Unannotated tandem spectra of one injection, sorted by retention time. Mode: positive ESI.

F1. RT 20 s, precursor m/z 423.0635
abundant:
365.1053
less abundant:
80.9480 / 203.0523
low abundance:
165.0004 / 185.0419

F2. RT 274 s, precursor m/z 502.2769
abundant:
159.0045 / 458.2866
less abundant:
125.0166 / 127.0324 / 161.0202 / 185.0978 / 399.2134
low abundance:
213.0148 / 217.0699 / 502.2741

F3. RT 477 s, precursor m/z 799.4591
abundant:
799.4578
less abundant:
311.1349 / 383.1592 / 496.2376
low abundance:
184.0735 / 336.7065 / 405.4332

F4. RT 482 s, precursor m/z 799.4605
abundant:
799.4601
less abundant:
369.1420 / 482.2294 / 629.2909
low abundance:
126.0689 / 311.1352 / 360.3320 / 378.1311 / 460.9496 / 467.2862

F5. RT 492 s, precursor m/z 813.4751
abundant:
813.4764
less abundant:
311.1368 / 397.1716 / 510.2579
low abundance:
188.0678 / 467.2905 / 495.2849 / 553.3242 / 608.3649 / 657.3270

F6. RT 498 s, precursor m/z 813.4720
abundant:
813.4750
less abundant:
383.1575 / 643.3072
low abundance:
81.0703 / 188.0679 / 297.1216 / 311.1347 / 313.2740 / 369.1809 / 509.2960

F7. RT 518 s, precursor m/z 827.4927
abundant:
827.4928
less abundant:
311.1367 / 397.1736 / 657.3263
low abundance:
188.0681 / 369.1786 / 481.3032 / 509.2990 / 510.2576 / 769.4490

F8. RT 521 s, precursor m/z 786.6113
abundant:
184.0733
less abundant:
86.0965 / 699.5558
low abundance:
124.9995 / 786.6206

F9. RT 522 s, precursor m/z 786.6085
abundant:
184.0733
less abundant:
86.0965 / 699.5541
low abundance:
124.9998 / 712.5826 / 786.6146

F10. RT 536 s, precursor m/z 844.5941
abundant:
347.2191 / 723.5160
less abundant:
459.2757 / 618.5150 / 699.5174 / 727.5062 / 757.5234 / 844.5897
low abundance:
177.9365 / 721.7997

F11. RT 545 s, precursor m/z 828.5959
abundant:
741.5268
less abundant:
347.2195 / 725.5317 / 828.5862
low abundance:
85.0285 / 113.0598 / 417.8412 / 516.5713 / 769.5163 / 786.2570

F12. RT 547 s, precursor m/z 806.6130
abundant:
236.1491 / 788.6027
less abundant:
144.1018 / 482.3838 / 500.3938 / 506.3463 / 524.3573 / 806.6127
low abundance:
165.1271 / 289.2151

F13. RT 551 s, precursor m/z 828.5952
abundant:
741.5269
less abundant:
347.2190 / 459.2703 / 587.4277 / 828.5947
low abundance:
85.0286 / 113.0598 / 685.5004 / 725.5272 / 769.5222

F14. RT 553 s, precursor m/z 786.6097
abundant:
184.0732
less abundant:
86.0965 / 699.5535 / 786.6204
low abundance:
124.9994 / 525.4134

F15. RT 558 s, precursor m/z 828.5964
abundant:
741.5275
less abundant:
329.2094 / 347.2213 / 769.5211 / 828.5925
low abundance:
184.0734 / 203.8150 / 332.3751 / 479.7315 / 723.5211

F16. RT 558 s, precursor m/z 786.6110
abundant:
184.0733
less abundant:
86.0965 / 699.5516
low abundance:
124.9998 / 417.2957 / 539.5496 / 712.5818

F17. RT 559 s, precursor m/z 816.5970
abundant:
729.5283 / 816.5982
less abundant:
711.5162 / 757.5277
low abundance:
75.9002 / 75.9052 / 90.0659 / 200.8417 / 333.6552

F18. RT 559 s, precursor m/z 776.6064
abundant:
236.1495 / 446.3466 / 776.6026
less abundant:
144.1017 / 331.2635 / 428.3357 / 548.3987 / 566.4046 / 689.4739
low abundance:
722.8651

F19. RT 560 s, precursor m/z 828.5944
abundant:
741.5262
less abundant:
184.0732 / 329.2095 / 347.2204 / 828.5948
low abundance:
113.0605 / 150.9877 / 459.2722 / 723.5172 / 725.5347

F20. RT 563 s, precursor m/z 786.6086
abundant:
184.0733
less abundant:
86.0966 / 699.5515 / 786.6188
low abundance:
124.9996 / 198.8939 / 487.8896 / 640.4189 / 697.4043 / 712.5898

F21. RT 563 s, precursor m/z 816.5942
abundant:
729.5270 / 816.5903
less abundant:
711.5123 / 713.5369 / 757.5172
low abundance:
226.2614 / 235.8750 / 255.2044 / 513.6639 / 616.4285

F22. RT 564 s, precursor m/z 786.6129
abundant:
184.0733
less abundant:
86.0964 / 699.5515 / 786.6096
low abundance:
125.0001 / 166.0178 / 233.7629 / 357.2078 / 400.6683 / 712.5861

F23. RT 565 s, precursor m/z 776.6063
abundant:
236.1491 / 446.3444 / 776.6028
less abundant:
144.1019 / 184.0738 / 331.2638 / 428.3357 / 548.3916 / 566.4073
low abundance:
518.1915

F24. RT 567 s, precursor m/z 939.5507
abundant:
556.1952 / 629.2252
less abundant:
497.1802 / 569.2030
low abundance:
524.1585 / 587.2108 / 661.2501 / 701.0366 / 711.6681 / 718.3524

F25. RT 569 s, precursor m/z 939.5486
abundant:
556.1954 / 629.2243
less abundant:
497.1819 / 569.2032
low abundance:
524.1695

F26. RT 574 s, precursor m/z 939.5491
abundant:
556.1953 / 629.2246
less abundant:
497.1825
low abundance:
496.1745 / 524.1598 / 569.2038 / 661.2507

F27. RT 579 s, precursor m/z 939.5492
abundant:
556.1955 / 629.2251
less abundant:
497.1816
low abundance:
78.0076 / 339.7966 / 368.9158 / 541.6683 / 569.2032 / 661.2425

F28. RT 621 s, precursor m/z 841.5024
abundant:
773.5156
less abundant:
497.3053 / 517.2755
low abundance:
141.8724 / 186.1047 / 415.9227

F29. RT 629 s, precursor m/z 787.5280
abundant:
787.5288
less abundant:
509.3093 / 519.2917
low abundance:
95.0858 / 135.1164 / 195.8580 / 229.8822 / 627.5447

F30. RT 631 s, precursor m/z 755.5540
abundant:
755.5529
less abundant:
413.2775 / 511.3497 / 723.5226
low abundance:
91.8639 / 185.0659 / 262.9824 / 283.7787 / 366.4319 / 445.3041

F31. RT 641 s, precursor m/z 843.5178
abundant:
775.5319
less abundant:
497.3057 / 519.2918
low abundance:
98.9235 / 259.0795 / 355.3757 / 451.1036

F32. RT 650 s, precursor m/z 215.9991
abundant:
87.9770 / 173.9884
low abundance:
98.1137

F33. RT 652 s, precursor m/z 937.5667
abundant:
617.2591
less abundant:
529.2457 / 557.2369 / 585.2329 / 895.5496
low abundance:
282.1360 / 297.1602 / 544.2310 / 589.2651 / 628.4320

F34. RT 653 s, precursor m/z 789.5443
abundant:
789.5462
less abundant:
509.3087 / 521.3073
low abundance:
81.0703 / 85.0282 / 91.0389 / 97.0283 / 619.8228 / 698.0210 / 702.5725

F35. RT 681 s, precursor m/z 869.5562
abundant:
533.2554 / 593.2762 / 869.5466
less abundant:
459.2155 / 592.2681
low abundance:
81.0702 / 265.1361 / 284.6974 / 559.2335

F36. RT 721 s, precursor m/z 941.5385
abundant:
527.2048 / 581.2388
less abundant:
559.2321 / 631.2156 / 663.2399 / 881.5153 / 941.5355
low abundance:
655.6844 / 743.7554 / 859.5266

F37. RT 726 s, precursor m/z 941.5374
abundant:
527.2053 / 581.2361
less abundant:
559.2352 / 631.2137 / 881.5161 / 941.5491
low abundance:
81.8749 / 164.0322 / 189.8459

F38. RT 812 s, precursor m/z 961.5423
abundant:
539.2411
less abundant:
561.2229 / 893.5518
low abundance:
254.9748 / 328.2193 / 333.2575 / 615.2517 / 779.9413 / 915.5360

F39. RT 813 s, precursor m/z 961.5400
abundant:
539.2412
less abundant:
561.2229 / 893.5498
low abundance:
89.8856

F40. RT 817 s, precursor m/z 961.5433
abundant:
539.2411
less abundant:
561.2230 / 893.5533
low abundance:
538.2307 / 555.5979 / 605.2125 / 615.2585 / 619.2302 / 710.8816 / 716.6138

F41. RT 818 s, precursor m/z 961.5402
abundant:
539.2406
less abundant:
561.2239 / 893.5501
low abundance:
510.2040 / 539.1579 / 610.0445 / 615.2561 / 619.2304 / 793.2389 / 915.5369

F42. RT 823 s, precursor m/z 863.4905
abundant:
583.2503 / 863.4918
less abundant:
270.9859 / 329.0289 / 607.2523
low abundance:
270.9181 / 301.2112 / 325.2133 / 404.6811 / 535.2598

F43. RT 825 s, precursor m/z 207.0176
abundant:
115.9640
less abundant:
133.9745 / 165.9909 / 184.0014
low abundance:
116.9718 / 156.9906 / 165.1135

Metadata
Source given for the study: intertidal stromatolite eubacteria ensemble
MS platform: Q Exactive
Study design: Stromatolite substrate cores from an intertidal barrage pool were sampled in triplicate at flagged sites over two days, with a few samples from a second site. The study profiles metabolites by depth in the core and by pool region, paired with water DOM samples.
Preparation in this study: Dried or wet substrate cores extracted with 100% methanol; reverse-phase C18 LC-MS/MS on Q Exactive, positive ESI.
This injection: method: C18 reverse phase, positive ESI, Q Exactive; setting: Middle of pool; core depth: top; extract: methanol (100%); time: day 1; material: stromatolite substrate core
Study: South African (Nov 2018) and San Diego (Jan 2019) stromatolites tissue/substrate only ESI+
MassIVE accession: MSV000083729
